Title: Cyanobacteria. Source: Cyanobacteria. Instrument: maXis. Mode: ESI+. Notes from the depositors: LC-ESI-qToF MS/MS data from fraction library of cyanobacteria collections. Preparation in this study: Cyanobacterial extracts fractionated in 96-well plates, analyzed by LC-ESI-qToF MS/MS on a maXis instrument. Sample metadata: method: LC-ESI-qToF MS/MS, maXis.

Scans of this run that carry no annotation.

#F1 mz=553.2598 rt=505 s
168.0496   715
172.9350   688
227.1360   495
264.1153   646
288.9197   413
296.1091   633
308.1400   605
311.2923   509
342.2928   482
346.8887   633
386.7566   619
398.2737   715
415.9837   729
418.8813   495
419.1830   605
478.2310   550
484.3129   605
509.0295   619
519.0285   743
520.2216   536
551.3564   1004
553.2558   10000

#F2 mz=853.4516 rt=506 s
202.1202   972
219.1071   609
226.9510   1370
234.0944   574
236.0738   574
261.1450   878
271.1448   550
272.1298   867
287.1616   1311
316.1430   550
316.9575   586
318.1130   1440
332.1351   1487
351.1015   1019
365.1073   574
384.2093   632
398.2307   1346
412.1998   597
412.2510   1113
448.1536   738
464.1861   1300
477.1978   609
553.2521   1054
554.2596   750
570.1026   574
584.2167   562
686.3561   621
695.6423   644
807.2479   562
820.3572   574
832.4462   609
849.4370   691
850.4586   1007
851.4389   1534
851.6048   1241
853.4474   10000

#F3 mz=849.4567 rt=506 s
115.9625   2222
158.9604   2610
199.1107   2656
202.1270   2656
226.9502   2271
226.9802   2416
234.0922   5171
248.1292   2174
268.0306   2271
270.1560   2463
272.1255   2416
287.1615   4639
295.0657   2222
301.1813   3574
317.1913   2222
318.1100   3430
328.1880   2610
329.1566   2463
332.1269   9131
333.1339   2416
364.1024   2125
368.9430   2898
384.1975   3479
398.2318   5654
400.2306   2561
412.2458   5024
454.8437   2319
459.1976   2222
459.2986   2561
501.2246   2271
529.2090   3672
596.8881   2319
732.7855   2174
831.4631   3140
832.4651   3672
849.4593   10000

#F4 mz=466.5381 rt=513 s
105.0754   393
176.1032   382
188.1067   546
243.2957   437
285.1002   393
331.2560   382
355.8683   535
357.1460   404
366.8128   491
375.0075   426
375.8520   437
383.1135   393
390.0867   382
415.8482   546
418.3479   502
443.5140   404
447.8248   458
463.2907   437
466.5351   10000

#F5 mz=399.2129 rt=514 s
104.9488   485
153.0564   572
156.1396   522
158.9876   522
167.1450   560
225.0289   497
225.1185   560
245.8974   560
249.1601   510
262.9211   933
285.8901   385
310.0850   522
312.8739   572
329.2047   435
332.6660   696
332.8148   522
337.9502   473
338.8692   535
341.6703   647
349.1678   435
378.8862   460
383.3016   410
392.3022   435
396.2619   597
397.2371   535
397.3079   647
399.2119   10000

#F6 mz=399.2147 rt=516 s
100.0747   290
135.0496   270
142.9397   244
168.0777   263
215.1852   250
220.9358   237
224.0060   290
228.9839   296
231.9024   382
243.1028   323
244.0719   257
246.0597   250
262.9158   184
264.1665   263
286.3106   230
288.9231   263
295.2017   230
296.2900   257
357.1472   257
361.2642   237
397.2291   329
399.2102   10000

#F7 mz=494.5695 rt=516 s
142.0867   597
193.1015   612
216.9200   659
230.1237   551
242.3021   429
259.0996   842
270.3188   1026
288.9225   704
295.0512   704
337.1384   597
344.1320   659
399.2188   551
411.1487   597
425.2096   567
447.2470   582
449.7548   536
461.2999   612
489.9344   750
494.5641   10000

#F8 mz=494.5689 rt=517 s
95.9180   689
124.0211   881
158.9577   625
179.0047   657
184.1722   673
215.1243   593
226.9512   529
226.9830   850
242.9016   1042
249.0318   850
265.0995   657
288.9229   1154
301.1683   593
302.1742   609
315.1986   689
344.1955   625
350.8941   673
356.9015   1154
356.9278   689
360.8716   657
443.1242   673
461.9636   850
492.5611   801
494.5628   10000

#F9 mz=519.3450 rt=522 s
180.9216   3613
187.0820   4622
208.0811   10000
209.0354   3025
226.9564   2269
294.9258   2942
308.1338   7144
314.8423   3362
374.7189   4873
382.8297   3782
436.2142   3613
462.2295   4790
516.3951   4539
517.3770   2688
517.4238   5464
517.5069   3276

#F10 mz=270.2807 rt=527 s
106.0322   659
158.9525   512
188.9071   717
222.0682   688
222.1572   542
229.2281   586
243.2334   746
252.1157   659
268.2549   512
270.2784   10000

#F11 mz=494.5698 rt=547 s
220.9399   220
226.9497   233
235.1301   252
242.3002   233
270.3121   321
271.3248   227
283.1711   220
288.9239   743
289.9326   245
311.8297   239
317.9961   252
355.3052   245
356.9036   371
362.9236   359
363.0184   365
381.2953   422
382.2952   214
394.2134   182
413.8172   264
418.2216   233
423.3410   491
424.3408   271
424.3777   252
425.3581   239
434.4736   252
439.8206   277
455.3187   271
458.1898   239
463.2434   283
463.7875   378
466.5390   252
476.5741   233
492.2983   334
492.5466   302
494.5664   10000

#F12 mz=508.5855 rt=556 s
139.1137   717
147.1224   1221
158.9654   1027
226.9502   775
265.9753   988
296.8564   678
304.7053   853
306.8893   601
326.3375   698
346.1407   737
347.7755   872
369.2336   678
371.1618   659
384.1195   1008
397.8691   678
431.1410   678
432.2037   698
439.1411   853
439.2453   853
441.2581   698
480.3141   775
481.8157   698
488.3116   737
503.3478   756
506.3002   853
506.5185   698
506.7694   756
508.5804   10000

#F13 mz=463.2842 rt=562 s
172.8877   4387
249.1445   5000
290.0475   4185
324.1222   6631
325.2052   5103
329.1904   5508
385.2350   10000
394.2994   4387
428.7383   4185
461.3258   6021
463.2827   3164

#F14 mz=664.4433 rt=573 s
100.0746   911
107.9673   836
115.8486   781
158.9599   1320
222.0976   706
226.9465   1376
235.1260   873
260.9705   800
278.0929   762
286.3173   1134
322.2078   669
322.8762   706
346.2988   762
362.9380   688
382.8711   762
385.2307   873
413.2578   873
416.3099   669
424.8771   706
430.9119   688
431.9210   669
463.2681   762
527.8196   669
613.1087   725
628.4057   706
650.3665   818
654.9475   762
656.2215   669
657.3589   743
661.7187   948
661.9491   669
661.9901   651
662.3383   762
662.4554   2510
662.7544   669
664.4409   10000

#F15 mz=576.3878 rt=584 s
141.1656   497
188.1039   635
220.9370   608
226.9470   525
227.9525   525
298.1709   580
306.8969   552
311.9211   483
336.7700   566
337.1171   622
349.1721   608
363.9328   622
371.8954   539
372.1680   566
373.9021   690
389.1555   580
408.9289   483
424.9437   497
427.4171   483
438.8195   594
441.1573   718
442.8739   594
446.8901   718
461.7539   525
462.9051   511
524.8438   663
539.2165   622
539.4106   677
565.3931   511
565.8743   511
573.3511   746
573.4857   580
573.9147   718
574.3717   497
574.4148   497
576.3819   10000

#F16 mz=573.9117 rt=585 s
133.0887   7051
158.9639   5640
173.0789   6411
220.9399   6924
250.1637   5000
265.1221   5259
272.7034   7310
301.2062   5000
303.1956   5640
403.2499   4871
437.1534   4744
438.8654   5127
507.1318   4744
538.2834   4871
565.3944   10000
565.8901   5898
566.4015   6284
570.3206   4487
571.3145   7051
571.4133   5640

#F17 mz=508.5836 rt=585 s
215.0895   490
226.9573   643
234.8675   867
241.0876   490
256.2029   587
256.3144   657
270.3141   434
284.2912   685
308.8955   671
343.1996   714
358.2078   518
391.8422   490
395.8987   559
439.1485   461
440.1469   573
441.1871   504
441.2291   532
448.7691   685
470.7878   811
475.7409   573
506.3664   657
507.0697   490
508.5807   10000

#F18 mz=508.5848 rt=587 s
158.9753   386
220.9340   425
226.9499   277
242.2879   524
256.3015   297
262.9038   386
265.9621   415
306.8950   811
328.0544   346
332.8843   386
352.8898   346
362.9237   396
371.1576   415
399.2634   495
410.4799   445
437.8904   366
439.1466   336
439.7623   396
441.1449   356
442.4961   366
442.8646   406
445.0115   475
460.2883   287
489.9178   396
505.5600   703
506.5607   406
508.5817   10000

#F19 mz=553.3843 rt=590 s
177.1189   632
196.0976   616
210.1157   770
214.1535   940
226.9518   524
245.0592   709
263.1364   724
281.9536   570
296.2943   786
329.2453   570
362.9255   616
380.7878   678
405.2551   632
416.8718   539
430.9096   801
469.9244   632
471.2628   586
489.1827   740
518.3264   616
518.9700   586
534.4504   508
543.8848   724
546.3715   539
550.6341   770
550.7952   878
551.1292   632
551.3504   1417
551.4166   1140
551.5194   647
551.6223   616
551.7719   709
553.3818   10000

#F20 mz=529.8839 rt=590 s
141.1658   7119
174.0414   6665
214.8589   7578
217.0525   5605
226.9535   10000
250.1450   7578
276.1523   6362
315.2413   8486
315.9696   5454
362.9294   6060
364.1686   5303
377.1884   5908
394.8814   5908
395.0871   5757
422.8297   8486
427.2447   7729
445.1714   5757
465.0962   6514
496.8142   6060
521.3758   5908
521.8808   6211
527.3270   6816
527.3896   4243
527.5104   7729

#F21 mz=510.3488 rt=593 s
177.1212   352
210.1152   282
226.9532   673
228.1085   337
240.9079   321
254.2501   368
256.3042   352
270.3124   290
298.6828   462
304.9061   352
306.8920   658
320.6845   290
331.2519   345
369.8067   352
371.1512   337
374.2250   352
374.8721   384
376.8862   298
397.1897   345
429.7651   368
441.7673   345
444.0207   368
464.3230   313
489.8334   368
492.5398   626
499.3438   517
499.8516   313
507.3222   587
507.7937   572
508.2842   501
508.3650   368
508.5807   10000
510.3416   3916

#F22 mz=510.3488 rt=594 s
158.9613   574
221.9503   415
235.1301   574
270.2671   404
298.1681   479
304.8862   457
306.9058   596
308.8966   479
355.7300   372
374.7114   457
381.8297   404
419.2325   511
437.2292   425
440.8907   468
444.1563   479
444.8906   521
462.4137   511
471.7789   564
482.3799   372
487.7493   457
492.5482   362
494.5727   383
499.3510   457
500.3344   404
505.9951   457
507.3281   840
507.8098   415
508.5830   10000
508.7521   394
510.3467   4224

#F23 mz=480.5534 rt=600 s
125.0626   415
130.1546   366
135.0034   358
158.9625   309
200.9596   301
218.1030   390
226.9505   293
227.1057   496
242.2798   382
248.9749   293
254.2818   309
256.2986   244
266.1143   350
271.0655   293
273.9468   390
277.9206   317
319.9685   325
326.9518   398
329.2518   325
362.3357   471
381.2842   285
428.9650   366
431.7560   398
441.3073   341
461.3600   374
476.8564   366
478.4733   325
479.0053   366
480.5483   10000

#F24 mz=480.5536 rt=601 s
134.8529   532
228.2614   892
284.2967   748
371.1697   532
404.7528   518
444.8170   633
445.3124   518
446.2747   705
470.7901   518
477.3724   662
477.4837   576
480.5492   10000

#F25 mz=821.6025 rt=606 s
123.0875   1104
158.9702   1185
169.0158   984
226.9515   1747
243.2211   903
270.9872   703
288.9134   743
347.7862   1044
430.9173   783
460.1301   723
482.7487   663
499.8970   823
537.2171   743
615.1320   1165
617.8597   763
739.0150   864
750.5348   743
752.5590   1004
817.5654   763
817.7516   582
818.5421   763
818.7520   522
819.4823   723
819.6096   703
821.5927   10000

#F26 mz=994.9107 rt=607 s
226.9079   512
226.9525   1646
227.9524   595
242.9262   677
279.1131   567
362.9269   470
372.1375   623
411.2259   484
412.7771   512
440.8101   553
447.9043   512
450.1099   540
463.2345   540
484.7681   595
486.5005   706
495.1070   567
507.1404   526
516.1167   484
520.5722   581
522.5975   10000
523.6009   3540
524.5901   760
557.1884   484
658.8098   498
692.8251   567
725.9421   540
787.8475   457
822.7289   581
830.7288   692
842.1716   567
902.8126   498
926.3214   484
944.8148   512
964.6157   484
991.9422   498
994.9139   692

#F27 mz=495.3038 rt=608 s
111.1232   81
153.0123   84
157.0864   79
216.9204   88
218.9182   75
226.9512   763
227.9529   82
284.2875   88
288.9209   156
294.9341   88
308.2728   86
313.3182   94
318.7927   139
351.1236   75
354.1845   77
359.2591   81
362.9244   234
366.0736   99
423.8737   88
430.9067   137
451.7967   90
453.7832   126
465.7742   101
468.9840   88
478.7534   82
492.1052   82
493.2670   133
493.3031   99
493.5013   81
493.5632   88
495.3010   10000

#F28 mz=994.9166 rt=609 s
123.0390   417
226.9497   1415
227.0820   395
258.1112   395
271.1249   559
322.8591   515
331.9735   417
362.9225   428
363.9306   504
413.1172   384
434.7227   406
466.5477   428
471.2711   493
480.5579   406
488.7731   395
512.2811   450
518.4755   406
518.8109   471
520.4714   395
520.5863   493
521.4097   493
521.5873   515
522.5963   10000
523.6042   4080
524.3863   548
524.6064   932
524.8256   406
525.3074   482
526.5322   439
676.8730   450
728.7900   395
833.8760   471
860.8492   384
926.3464   428
926.6130   428
946.9152   406

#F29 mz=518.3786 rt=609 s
139.0854   1710
158.9577   1842
167.1015   2062
172.1142   1974
216.9204   1754
227.0880   1930
243.9424   1622
251.1058   1666
270.3125   4429
305.1307   6313
306.1285   1842
352.1686   1842
361.1924   7939
362.1956   2062
362.9427   2412
363.2043   1974
373.2559   1666
385.8804   3115
408.9371   2456
413.2588   2062
417.2830   2062
427.8452   1974
439.2158   1710
449.1608   1622
451.3788   9253
452.3983   1622
472.8927   2106
473.3196   10000
473.5421   1622
474.3239   5879
479.3153   1710
485.7901   1930
515.3172   1974
515.3559   2500
516.3665   1666
516.4398   1754

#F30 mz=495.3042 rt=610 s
157.1634   135
158.9643   241
177.1105   142
221.9169   174
226.9507   1544
242.2797   302
255.7309   146
279.7383   138
288.9201   146
330.2564   135
361.9077   153
362.9350   170
363.3099   156
371.8838   156
383.8338   138
384.9420   131
389.2060   135
398.2135   142
430.9150   142
455.1440   135
455.3351   170
457.0822   138
470.3591   138
471.7927   131
489.8180   167
491.5482   131
492.5537   156
493.5546   199
493.6542   128
495.2999   10000

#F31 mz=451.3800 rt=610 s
115.1087   871
175.0032   944
184.8803   708
224.9692   653
277.8840   744
381.3541   671
395.4383   798
406.7860   653
413.2666   1779
436.4083   835
437.2444   635
439.3735   690
448.2775   581
448.3089   835
449.2739   726
449.3541   998
451.3757   10000

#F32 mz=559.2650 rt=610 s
133.9993   953
226.9511   542
271.1506   673
278.0798   710
288.9189   617
294.9408   729
319.0577   729
346.7992   710
352.9004   953
354.8397   822
354.8922   897
355.1107   10000
356.1090   4336
356.9159   710
357.1145   1458
358.1159   785
358.9417   748
420.7850   673
424.8938   785
444.1841   2467
445.1852   2467
446.1858   1234
455.3266   897
457.2779   654
495.2975   1514
522.2609   897
555.8405   841
556.5164   654
557.3242   710
557.4013   1066
559.2631   617

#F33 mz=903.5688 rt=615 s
158.9619   550
226.9520   1735
320.7704   347
362.9296   615
430.9141   609
466.5604   347
491.2136   334
493.2562   530
503.2431   661
504.2485   399
521.2618   779
522.2462   425
536.5112   386
537.2540   1125
538.2570   3337
539.2603   1139
547.2364   864
565.2431   2186
566.2487   2311
566.8853   491
581.2757   615
582.2825   419
607.2543   1014
608.2582   353
624.2593   511
625.2665   2944
626.2701   844
627.2668   380
628.2703   471
634.8685   484
702.8674   615
770.8588   399
817.5604   393
885.5496   497
886.5564   419
903.5652   10000

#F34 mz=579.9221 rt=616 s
146.1173   4768
158.9604   5347
174.9377   5000
214.1562   5698
217.0991   5234
226.9551   10000
262.9105   4187
272.2007   5464
282.3177   5347
284.2874   5347
285.1169   4419
295.9207   4302
298.3083   4883
345.8959   4302
374.8763   4651
376.8733   4651
379.9102   5347
388.8611   4651
430.9132   6514
432.7412   4651
435.0545   5933
442.8734   9067
444.9400   4651
447.9298   4302
456.8445   6162
524.3104   4419
525.3088   4768
536.5670   4534
536.5992   6045
560.7601   4187
576.3802   9419
577.3096   4534
578.3922   5000
579.9235   9883

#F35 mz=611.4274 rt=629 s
106.0670   274
125.1048   274
158.9599   274
167.1089   526
173.1598   309
200.9537   533
226.9528   1074
238.9101   281
262.1228   302
273.1960   302
315.9404   260
336.9264   309
371.1586   253
406.9664   372
408.9421   295
410.8500   288
443.8902   407
472.8988   400
476.8164   288
502.8819   295
509.2978   281
510.3187   491
524.3777   344
540.3251   533
543.4476   274
576.8781   344
578.8540   365
600.9483   309
601.4412   302
604.7256   414
608.3723   281
608.9463   337
609.3395   295
609.3710   562
609.8016   302
611.4203   10000

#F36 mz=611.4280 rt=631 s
107.0736   228
122.0978   472
158.9617   347
173.1492   518
200.9540   540
214.1470   245
226.9476   450
242.8979   228
243.1771   284
267.1832   233
283.2575   245
285.0523   228
320.8587   222
324.3619   290
336.9248   307
340.9529   239
343.1246   256
350.0978   245
404.4528   250
404.9292   330
405.8228   245
424.2044   222
437.7809   307
456.8349   262
472.8929   233
540.8940   245
541.8294   273
541.8820   313
576.8875   267
577.3799   302
582.4122   279
603.9278   233
608.6666   228
608.9518   506
609.3051   256
611.4245   10000

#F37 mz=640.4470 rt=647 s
172.0562   1335
197.1489   1307
204.0405   1137
226.9557   3040
242.9272   1052
243.1769   1165
254.9418   1279
256.8807   1137
264.2762   1108
272.1047   1477
277.1839   2301
283.2536   1052
301.1673   1279
311.2913   1279
332.8287   1080
333.9553   1562
336.9150   1222
354.8954   1023
362.9338   1904
384.1881   1222
403.0169   1080
430.9179   1335
441.3109   966
453.8703   1137
472.9170   1506
498.2372   1165
506.5567   1307
522.2555   1165
533.3385   1477
540.6437   1023
634.9526   1250
638.4771   852
638.6061   1222
638.6641   1534
640.4419   10000

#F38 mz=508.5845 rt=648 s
102.0917   254
111.0371   247
112.9897   279
135.0496   374
155.0374   292
177.1238   273
184.8911   247
226.9587   323
229.7858   260
232.1420   336
253.1247   228
256.2617   438
256.3009   260
257.2641   298
278.9168   241
284.2967   723
287.1364   273
292.7721   260
301.0228   285
303.2575   260
306.8921   260
330.8499   267
358.9643   254
371.1595   235
414.7889   285
423.1521   254
439.8222   241
441.2957   476
442.3012   317
443.8947   393
449.5524   330
460.2363   235
474.3298   298
489.4017   311
506.5637   336
508.5791   10000

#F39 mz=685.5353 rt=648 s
129.9866   713
158.9575   868
226.9469   1349
252.8676   667
263.1269   543
265.1088   698
305.8381   558
320.8594   682
321.1297   574
336.9156   543
343.1877   543
346.7881   1411
349.2088   682
356.2320   574
379.9136   620
380.1494   605
388.2299   10000
388.8410   558
389.2279   775
390.2332   1194
430.9044   884
434.3652   558
436.7992   667
451.3011   574
465.2196   651
510.8129   605
515.7818   605
522.6022   667
534.0568   605
546.9100   667
649.9255   574
673.8979   915
683.4250   2341
683.6171   589
683.7188   558
685.5268   2094

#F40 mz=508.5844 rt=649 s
226.9499   454
244.1284   303
256.2610   790
256.2885   222
257.2647   206
270.3161   552
285.3288   389
306.8890   471
326.0641   211
327.3807   222
334.2584   206
341.0128   260
358.1585   238
372.1686   200
376.8770   211
377.3158   227
393.6759   216
438.2321   233
441.2597   227
441.2979   762
443.3171   243
444.9487   281
461.3693   233
462.5029   216
475.3282   249
484.1291   287
502.7895   254
504.8220   243
505.3759   211
506.3570   222
506.5486   443
506.7842   265
508.5809   10000
